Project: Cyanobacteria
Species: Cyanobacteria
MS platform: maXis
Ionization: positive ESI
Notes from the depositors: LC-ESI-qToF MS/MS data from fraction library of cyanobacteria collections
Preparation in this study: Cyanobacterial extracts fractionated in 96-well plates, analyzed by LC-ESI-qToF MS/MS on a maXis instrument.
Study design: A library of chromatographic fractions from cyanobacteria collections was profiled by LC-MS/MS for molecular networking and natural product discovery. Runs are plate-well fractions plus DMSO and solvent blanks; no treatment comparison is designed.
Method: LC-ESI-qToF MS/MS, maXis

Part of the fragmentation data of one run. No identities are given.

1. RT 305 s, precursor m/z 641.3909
333.202: 1000
247.128: 774
334.210: 264
315.190: 251
207.091: 230
248.132: 163
246.114: 153
331.156: 135
290.908: 122
462.326: 93
477.203: 93
221.124: 92
251.097: 92
335.212: 92
209.087: 88
507.117: 88
173.094: 86
343.173: 86

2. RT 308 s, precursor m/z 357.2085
311.160: 1000
312.163: 234
339.194: 198
355.182: 166
183.077: 134
230.127: 126
355.273: 122
299.200: 115
96.991: 108
270.157: 106
216.119: 92
315.047: 92
268.169: 88
174.117: 85
193.121: 85
313.177: 85
331.122: 83
117.091: 82

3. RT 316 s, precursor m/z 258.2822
256.265: 1000
186.088: 443
240.276: 426
109.100: 410
240.160: 410
128.152: 393
199.071: 393
203.104: 393
127.971: 385
241.169: 385
97.101: 377
133.081: 377
213.008: 377
238.168: 377
151.114: 369
227.038: 369
228.155: 361
137.094: 353

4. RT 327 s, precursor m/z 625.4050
357.201: 1000
358.204: 320
293.207: 261
339.190: 222
191.065: 162
231.099: 147
623.328: 114
276.105: 108
420.805: 106
248.114: 95
190.091: 91
327.182: 91
208.111: 89
244.926: 87
340.195: 87
491.280: 86
167.062: 84
320.140: 84

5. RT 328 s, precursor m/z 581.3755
309.182: 1000
293.201: 305
310.204: 194
444.532: 188
506.326: 171
509.273: 165
313.138: 151
516.249: 151
294.214: 148
539.246: 148
279.172: 145
296.173: 145
313.114: 145
183.123: 143
301.223: 140
313.168: 140
302.028: 134
307.197: 134

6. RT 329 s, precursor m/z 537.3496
370.916: 1000
222.892: 878
384.258: 784
278.136: 622
355.149: 622
535.274: 608
269.213: 595
456.020: 595
493.290: 595
534.358: 595
129.988: 581
416.395: 581
425.238: 581
240.135: 568
500.112: 568
133.982: 554
383.185: 554
475.155: 554

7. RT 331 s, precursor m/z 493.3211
493.315: 1000
365.142: 85
432.165: 85
140.159: 80
288.920: 78
490.795: 73
203.911: 67
293.119: 65
210.055: 63
491.334: 62
107.966: 61
411.261: 61
356.905: 58
396.918: 58
462.875: 58
314.167: 56
345.142: 56
366.158: 56

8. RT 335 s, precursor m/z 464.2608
428.274: 1000
462.241: 513
461.231: 442
429.279: 364
419.209: 212
162.997: 208
441.491: 204
219.099: 201
284.059: 201
119.085: 193
301.935: 190
161.092: 186
109.061: 182
336.161: 182
443.190: 182
295.167: 175
422.836: 175
165.093: 164

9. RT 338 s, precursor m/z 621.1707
149.024: 1000
193.050: 904
577.129: 340
578.137: 264
385.092: 262
175.035: 218
194.054: 201
150.024: 187
325.059: 169
579.149: 113
341.053: 101
311.190: 98
429.123: 97
263.096: 94
303.073: 87
361.235: 87
220.067: 86
369.094: 84

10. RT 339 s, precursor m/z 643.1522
317.208: 1000
612.517: 1000
147.897: 830
240.088: 754
333.236: 723
178.977: 692
622.151: 692
395.143: 677
574.699: 677
623.166: 677
162.177: 631
375.185: 631
599.060: 631
311.186: 615
317.254: 615
343.070: 600
558.266: 600
599.104: 600

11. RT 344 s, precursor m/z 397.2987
317.207: 1000
199.067: 571
225.149: 564
211.064: 543
299.158: 536
195.076: 486
380.293: 486
333.174: 464
323.220: 443
349.042: 443
211.127: 436
228.922: 414
379.282: 414
269.117: 407
339.053: 407
295.239: 400
294.013: 393
395.279: 393

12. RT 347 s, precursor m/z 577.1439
149.022: 1000
193.050: 563
385.093: 412
219.064: 237
325.068: 173
534.109: 173
341.065: 162
484.314: 150
515.807: 134
334.343: 130
383.120: 125
121.024: 121
429.229: 121
177.068: 118
203.170: 118
267.199: 116
412.105: 109
535.717: 109

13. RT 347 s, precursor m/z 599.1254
578.139: 1000
579.146: 765
287.125: 476
307.142: 389
205.124: 356
294.102: 342
199.139: 336
201.161: 336
330.167: 329
597.340: 322
303.133: 315
335.206: 315
371.188: 315
475.984: 315
193.053: 302
324.202: 282
333.172: 282
558.466: 282

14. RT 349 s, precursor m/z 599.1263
578.133: 1000
579.140: 351
596.105: 339
596.605: 333
264.018: 233
149.023: 216
577.132: 195
193.050: 170
206.050: 125
597.257: 121
221.029: 120
280.058: 114
295.054: 114
500.085: 114
199.068: 106
385.091: 106
537.130: 106
195.067: 100

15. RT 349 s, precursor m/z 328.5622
326.052: 1000
317.046: 905
308.042: 645
190.009: 512
212.021: 280
295.033: 268
286.030: 228
199.011: 210
230.033: 170
264.023: 162
177.002: 160
167.994: 152
132.003: 107
215.022: 107
255.227: 105
241.994: 100
221.026: 98
181.065: 97

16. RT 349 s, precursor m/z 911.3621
335.218: 1000
599.114: 843
207.096: 660
600.113: 326
336.219: 291
596.112: 123
596.627: 115
317.206: 105
280.062: 100
208.102: 98
337.224: 91
599.188: 79
308.065: 69
596.233: 61
215.159: 57
191.027: 53
192.107: 53
892.163: 52

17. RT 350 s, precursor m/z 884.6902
596.105: 1000
596.608: 521
597.111: 292
598.115: 102
599.112: 101
605.107: 96
308.041: 76
597.608: 71
606.110: 50
605.608: 45
398.100: 37
616.610: 32

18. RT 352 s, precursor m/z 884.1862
596.108: 1000
596.610: 584
597.109: 330
884.176: 156
308.042: 66
598.111: 54
605.612: 45
605.105: 40
597.612: 35
598.605: 35
206.056: 34
577.122: 33
606.117: 33
305.202: 31

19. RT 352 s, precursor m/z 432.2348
264.027: 1000
256.979: 718
191.072: 704
334.037: 676
430.290: 676
274.098: 662
217.021: 634
369.311: 606
386.191: 606
160.130: 591
280.127: 577
281.054: 577
389.205: 549
285.086: 535
396.246: 535
429.096: 535
373.207: 521
238.039: 507

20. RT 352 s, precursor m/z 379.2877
337.050: 1000
325.037: 974
326.054: 940
190.018: 848
338.063: 755
294.028: 742
175.981: 682
303.025: 663
162.031: 623
324.039: 616
149.021: 550
193.045: 451
304.041: 431
272.002: 424
270.043: 404
177.002: 384
161.983: 378
169.065: 378

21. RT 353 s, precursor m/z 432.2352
432.229: 1000
396.251: 7

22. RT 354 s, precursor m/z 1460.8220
596.108: 1000
596.607: 659
884.669: 399
884.171: 280
597.114: 257
885.172: 215
597.617: 203
605.110: 168
885.678: 107
598.116: 85
606.109: 78
886.178: 76
598.615: 71
605.607: 69
892.159: 49
614.652: 47
600.087: 42
1068.404: 42

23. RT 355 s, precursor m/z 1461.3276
596.105: 1000
596.610: 809
884.170: 394
597.112: 336
884.675: 310
885.185: 162
597.615: 157
605.113: 117
885.663: 99
604.591: 92
605.621: 92
617.122: 89
604.094: 88
598.104: 80
892.656: 78
280.067: 70
1172.225: 68
199.018: 65

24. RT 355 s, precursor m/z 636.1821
596.104: 1000
596.608: 551
308.043: 322
184.041: 298
597.104: 297
577.135: 259
206.052: 244
280.063: 190
382.061: 181
295.034: 156
162.029: 118
317.048: 113
286.027: 111
149.023: 105
404.067: 102
193.048: 99
212.020: 98
383.052: 98

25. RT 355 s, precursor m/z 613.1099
577.133: 1000
596.105: 523
596.614: 402
193.047: 226
597.112: 205
605.627: 182
578.141: 152
302.083: 151
308.046: 149
149.025: 132
217.105: 103
300.056: 103
317.049: 99
206.056: 97
598.115: 97
390.033: 95
533.111: 95
280.060: 92

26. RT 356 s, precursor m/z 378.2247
324.035: 1000
325.035: 645
316.033: 602
338.066: 486
315.033: 408
197.995: 382
272.003: 355
337.046: 329
326.037: 316
149.024: 285
190.012: 285
176.002: 246
317.046: 229
312.033: 215
199.012: 208
180.049: 203
343.048: 198
246.011: 184

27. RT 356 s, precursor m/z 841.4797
432.228: 1000
434.225: 306
433.230: 239
435.227: 82

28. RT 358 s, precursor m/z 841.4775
432.228: 1000
434.224: 437
433.230: 286
435.230: 115

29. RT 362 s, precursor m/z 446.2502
446.244: 1000
410.266: 10
293.082: 5
281.081: 5

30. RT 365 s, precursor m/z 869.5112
446.242: 1000
448.240: 301
447.245: 232
449.242: 54

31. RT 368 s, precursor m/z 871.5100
446.243: 1000
448.240: 371
447.245: 281
449.242: 100

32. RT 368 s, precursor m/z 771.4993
446.241: 1000
522.099: 838
486.751: 779
158.967: 765
599.110: 765
448.262: 662
629.339: 662
343.244: 647
185.070: 632
284.985: 632
655.779: 618
457.040: 603
689.336: 603
430.957: 588
447.251: 588
576.777: 588
709.087: 559
767.430: 544

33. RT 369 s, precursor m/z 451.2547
448.241: 1000
449.243: 424
410.266: 47

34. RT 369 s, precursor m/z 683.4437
424.264: 1000
447.245: 431
679.940: 409
257.105: 401
214.101: 387
350.975: 372
244.105: 358
327.928: 358
385.272: 358
394.230: 350
288.919: 343
503.200: 328
519.315: 328
566.612: 328
183.028: 321
193.060: 321
588.701: 321
681.395: 321

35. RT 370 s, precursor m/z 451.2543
448.240: 1000
449.246: 268
451.250: 52

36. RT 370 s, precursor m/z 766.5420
677.717: 1000
418.199: 904
702.272: 885
448.266: 866
160.968: 846
473.368: 789
628.885: 789
697.864: 789
416.155: 769
682.669: 769
267.072: 731
376.895: 711
502.780: 711
184.921: 692
749.531: 577

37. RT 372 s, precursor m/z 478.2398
439.309: 1000
166.079: 893
387.044: 893
146.095: 877
457.314: 877
211.060: 831
272.712: 785
434.999: 785
415.258: 769
309.119: 739
378.218: 739
387.240: 739
448.903: 723
328.137: 708
441.774: 708
301.175: 692
280.154: 677
291.231: 677

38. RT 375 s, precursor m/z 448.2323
446.243: 1000
448.227: 976
142.048: 40
315.203: 37
313.142: 36
280.838: 35
430.269: 35
212.068: 34
391.151: 34
303.109: 33
297.178: 32
410.265: 32
379.870: 32
149.052: 31
310.927: 30
361.263: 30
413.250: 30

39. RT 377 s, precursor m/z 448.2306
446.245: 1000
152.072: 63
207.098: 62
410.297: 58
416.728: 57
133.982: 55
331.187: 54
161.117: 53
416.195: 50
158.964: 48
282.962: 48
344.052: 48
161.092: 47
257.110: 46
401.168: 46
240.980: 45
384.128: 45
446.102: 45

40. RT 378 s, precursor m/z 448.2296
446.243: 1000
412.248: 210
329.187: 89
163.075: 87
405.202: 84
337.947: 80
396.118: 78
445.194: 78
143.954: 77
257.978: 75
341.230: 75
224.934: 74
332.198: 74
365.147: 74
332.935: 72
336.208: 72
405.321: 71
188.915: 69

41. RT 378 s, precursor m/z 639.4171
338.159: 1000
511.903: 986
419.230: 873
357.184: 831
287.155: 704
569.966: 690
273.238: 676
276.118: 634
622.716: 634
508.177: 620
553.287: 620
636.986: 620
199.097: 591
379.221: 591
594.830: 591
413.249: 577
554.305: 577
636.456: 577

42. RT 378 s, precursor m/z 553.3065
551.355: 1000
465.241: 115
466.250: 73
217.067: 67
226.951: 60
352.901: 60
232.125: 58
243.111: 58
527.986: 58
214.119: 56
233.087: 54
405.421: 50
490.702: 50
200.103: 49
454.456: 49
551.437: 49
233.860: 48
366.212: 47

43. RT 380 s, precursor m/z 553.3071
551.355: 1000

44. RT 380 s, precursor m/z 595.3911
156.078: 1000
584.296: 835
509.275: 812
510.277: 729
449.227: 694
591.428: 694
315.173: 600
276.111: 588
247.209: 577
432.802: 553
495.564: 553
442.859: 541
575.405: 518
171.058: 506
514.974: 506
577.148: 506
523.277: 494
316.858: 482

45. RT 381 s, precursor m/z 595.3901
593.229: 1000
590.429: 872
591.411: 820
478.274: 731
592.882: 731
548.594: 654
267.029: 641
243.121: 628
514.757: 628
526.295: 628
127.108: 616
226.951: 616
357.071: 616
470.773: 603
196.999: 590
394.894: 590
449.273: 590
390.155: 577

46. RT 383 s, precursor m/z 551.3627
425.210: 1000
259.118: 800
416.910: 773
518.938: 773
276.111: 720
492.251: 707
365.915: 693
156.074: 653
214.110: 653
265.159: 640
226.954: 626
467.196: 626
439.277: 600
486.892: 600
527.177: 600
462.810: 586
469.070: 573
211.056: 560

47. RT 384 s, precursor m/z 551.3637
243.123: 1000
139.075: 841
184.105: 739
255.161: 739
549.220: 725
522.960: 710
453.172: 696
477.261: 696
155.035: 681
415.226: 681
171.063: 652
527.003: 652
466.806: 638
510.523: 638
259.971: 623
489.126: 623
528.994: 623
303.139: 594

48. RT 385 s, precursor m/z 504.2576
136.084: 1000
243.119: 827
107.052: 778
481.060: 704
177.108: 654
121.070: 642
184.107: 642
435.238: 617
142.062: 592
381.184: 592
397.220: 580
485.353: 580
165.095: 568
133.078: 556
176.024: 556
287.153: 556
359.200: 556
499.289: 543

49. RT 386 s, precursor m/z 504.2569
485.352: 1000
359.201: 651
486.363: 627
502.377: 508
171.058: 500
177.107: 500
385.144: 492
472.694: 492
87.968: 421
214.119: 421
459.994: 413
199.074: 405
287.160: 405
444.212: 405
471.838: 405
128.953: 397
374.285: 397
201.133: 389

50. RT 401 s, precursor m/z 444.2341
441.768: 1000
409.230: 496
226.949: 453
410.222: 394
377.226: 379
362.242: 336
242.125: 329
243.943: 329
279.132: 321
173.078: 314
365.188: 314
442.263: 314
441.257: 307
373.265: 299
272.154: 292
360.842: 292
259.195: 285
406.211: 285

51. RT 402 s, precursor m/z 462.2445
337.156: 1000
146.068: 743
460.233: 730
338.158: 251
144.055: 49
328.263: 35
221.180: 34
382.188: 33
193.060: 33
388.941: 32
253.979: 31
420.210: 31

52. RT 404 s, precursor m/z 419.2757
390.218: 1000
131.049: 259
391.219: 114
224.199: 107
280.111: 97
148.078: 87
184.056: 65
146.061: 61
143.148: 60
128.959: 57
349.050: 55
132.991: 52
95.090: 48
135.111: 48
165.128: 46
231.174: 44
390.934: 44
173.136: 41

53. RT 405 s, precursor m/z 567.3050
567.299: 1000
565.373: 220
421.233: 134
494.266: 134
226.951: 118
564.355: 112
538.255: 100
479.240: 93
495.260: 90
90.976: 84
551.493: 84
430.900: 79
367.157: 76
373.154: 74
393.196: 74
362.933: 73
548.180: 73
292.959: 71

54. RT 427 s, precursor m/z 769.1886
193.047: 1000
149.023: 387
194.049: 346
341.062: 222
359.081: 161
150.026: 147
128.115: 109
557.321: 90
341.148: 88
110.004: 86
238.090: 86
697.816: 86
237.070: 84
147.996: 82
249.149: 82
407.201: 81
670.724: 81
710.411: 81

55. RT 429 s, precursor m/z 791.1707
788.649: 1000
789.152: 753
193.050: 548
770.150: 479
788.170: 479
184.045: 390
404.079: 383
302.062: 370
746.980: 349
190.008: 336
307.235: 329
405.060: 329
485.206: 315
660.583: 315
451.317: 308
751.507: 308
205.114: 301
162.033: 294

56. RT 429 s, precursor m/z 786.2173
193.049: 1000
404.062: 572
770.172: 402
771.169: 380
769.173: 349
495.138: 297
158.959: 245
413.067: 245
658.232: 245
391.052: 240
650.869: 236
194.055: 231
177.060: 218
382.055: 218
280.070: 214
489.309: 214
302.066: 205
342.064: 205

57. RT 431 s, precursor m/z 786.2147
193.048: 1000
770.178: 734
769.169: 670
398.095: 410
206.052: 358
771.194: 358
590.141: 353
382.060: 335
561.738: 318
500.098: 306
302.074: 301
358.246: 295
194.048: 283
714.631: 277
391.060: 260
404.051: 260
375.244: 249
495.108: 249

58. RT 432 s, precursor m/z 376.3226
376.318: 1000
311.258: 130
207.984: 120
309.175: 107
333.216: 90
242.150: 81
146.073: 79
262.919: 79
271.202: 79
251.208: 77
161.987: 74
335.209: 74
291.161: 70
297.964: 70
304.833: 70
314.888: 70
364.139: 70
374.223: 70

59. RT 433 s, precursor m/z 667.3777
226.950: 1000
327.204: 666
540.284: 666
615.817: 666
493.277: 635
115.077: 615
606.302: 562
513.084: 542
189.135: 510
625.934: 510
183.056: 500
612.193: 489
663.465: 489
362.161: 479
376.310: 479
133.062: 469
340.128: 469
365.199: 469

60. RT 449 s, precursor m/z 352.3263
152.018: 1000
142.157: 745
209.155: 638
309.248: 627
156.178: 606
226.179: 606
322.112: 596
186.004: 585
137.082: 564
135.992: 553
185.780: 542
143.161: 532
261.166: 532
334.302: 521
168.976: 511
198.191: 511
313.293: 511
335.299: 511

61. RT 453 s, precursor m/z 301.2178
301.214: 1000
299.219: 60
285.187: 40
289.177: 35
194.132: 34
217.188: 34
174.138: 33
109.875: 33
114.127: 33
279.231: 33
152.080: 31
244.108: 31
133.084: 29
187.112: 29
272.923: 29
175.151: 28
299.351: 27
195.126: 26

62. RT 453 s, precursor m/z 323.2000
219.175: 1000
241.126: 805
279.239: 714
146.102: 649
321.153: 636
285.294: 610
279.262: 585
321.220: 585
202.045: 559
188.118: 533
210.156: 520
96.088: 507
190.931: 507
284.293: 507
243.139: 480
180.140: 454
249.106: 454

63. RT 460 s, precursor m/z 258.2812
256.261: 1000
258.279: 453
256.303: 94
215.917: 69
189.164: 66
237.168: 63
223.954: 61
214.918: 59
239.171: 59
113.058: 58
149.132: 57
191.198: 57
256.198: 57
187.052: 56
189.052: 56
137.113: 54
118.998: 53
161.004: 53

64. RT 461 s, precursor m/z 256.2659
256.263: 1000
205.914: 34
234.972: 32
165.167: 29
101.057: 29
108.951: 27
189.085: 25
151.163: 24
223.201: 24
95.084: 23
172.106: 23
218.972: 23
241.959: 23
241.277: 23
149.040: 22
151.110: 22
210.119: 22
133.102: 22

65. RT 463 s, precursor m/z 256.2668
232.138: 1000
56.925: 918
102.086: 918
220.214: 918
199.992: 902
164.153: 886
116.108: 869
215.111: 804
222.114: 804
177.127: 787
137.096: 722
123.117: 705
130.940: 705
180.937: 705
214.912: 705
224.192: 705
254.159: 689
223.957: 672

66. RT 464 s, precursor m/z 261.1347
259.279: 1000
259.113: 807
110.054: 615
153.073: 578
181.109: 578
198.101: 578
221.177: 523
170.084: 459
199.063: 459
165.059: 404
216.110: 404
259.083: 404
233.933: 394
171.115: 385
244.973: 376
234.128: 358
115.056: 349
187.054: 349

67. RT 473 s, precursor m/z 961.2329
385.092: 1000
193.047: 508
386.093: 247
341.064: 203
149.023: 115
342.069: 66
226.947: 57
132.015: 43
385.226: 38
386.148: 38
219.073: 35
359.074: 35
194.052: 33
237.076: 33
269.053: 33
435.172: 33
603.136: 33
360.089: 32

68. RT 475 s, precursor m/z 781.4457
226.946: 1000
149.032: 877
721.416: 816
365.260: 785
721.308: 754
559.156: 738
466.547: 723
333.215: 692
483.910: 677
679.263: 677
768.363: 677
248.236: 661
401.169: 661
425.220: 661
429.192: 661
494.280: 661
722.409: 661
742.853: 646

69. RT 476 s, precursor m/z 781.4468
721.422: 1000
493.269: 737
778.499: 724
226.947: 658
361.977: 658
452.168: 658
779.420: 645
242.925: 618
539.286: 618
477.343: 605
334.859: 579
492.896: 579
268.962: 566
632.884: 566
265.967: 553
430.904: 553
470.126: 539
646.253: 539

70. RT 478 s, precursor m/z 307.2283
305.158: 1000
305.247: 118
259.256: 93
111.113: 83
167.106: 83
286.351: 82
237.864: 77
305.203: 77
247.898: 75
251.111: 74
255.180: 69
209.082: 65
134.982: 64
252.001: 62
258.244: 62
171.855: 61
226.849: 61
271.888: 61

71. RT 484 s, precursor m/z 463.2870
463.282: 1000
207.187: 252
245.060: 248
173.115: 243
461.317: 238
166.084: 233
288.953: 233
373.211: 233
432.261: 233
331.256: 223
398.824: 219
461.272: 219
133.985: 214
210.113: 209
406.881: 209
376.896: 204
427.240: 204
214.253: 199

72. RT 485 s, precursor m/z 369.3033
367.251: 1000
299.192: 820
301.144: 787
235.959: 754
303.188: 754
111.078: 738
340.224: 738
281.179: 722
309.154: 722
167.047: 705
169.992: 689
216.851: 672
281.118: 672
321.120: 672
329.101: 672
213.086: 656
291.187: 656
319.190: 656

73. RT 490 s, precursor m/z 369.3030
327.229: 1000
328.233: 502
367.255: 169
132.892: 121
285.019: 106
174.030: 104
176.856: 104
179.079: 102
198.906: 102
327.039: 102
331.394: 102
341.171: 102
367.349: 102
176.227: 100
285.240: 100
327.362: 100
221.945: 94
275.014: 94

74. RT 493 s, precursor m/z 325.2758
325.271: 1000
171.136: 20
285.276: 20
306.193: 20
261.262: 19
277.218: 18
100.047: 18
266.188: 17
279.229: 17
264.182: 17
288.720: 17
266.861: 15
281.184: 14
249.090: 14
135.116: 13
278.099: 13
284.092: 13
307.138: 13
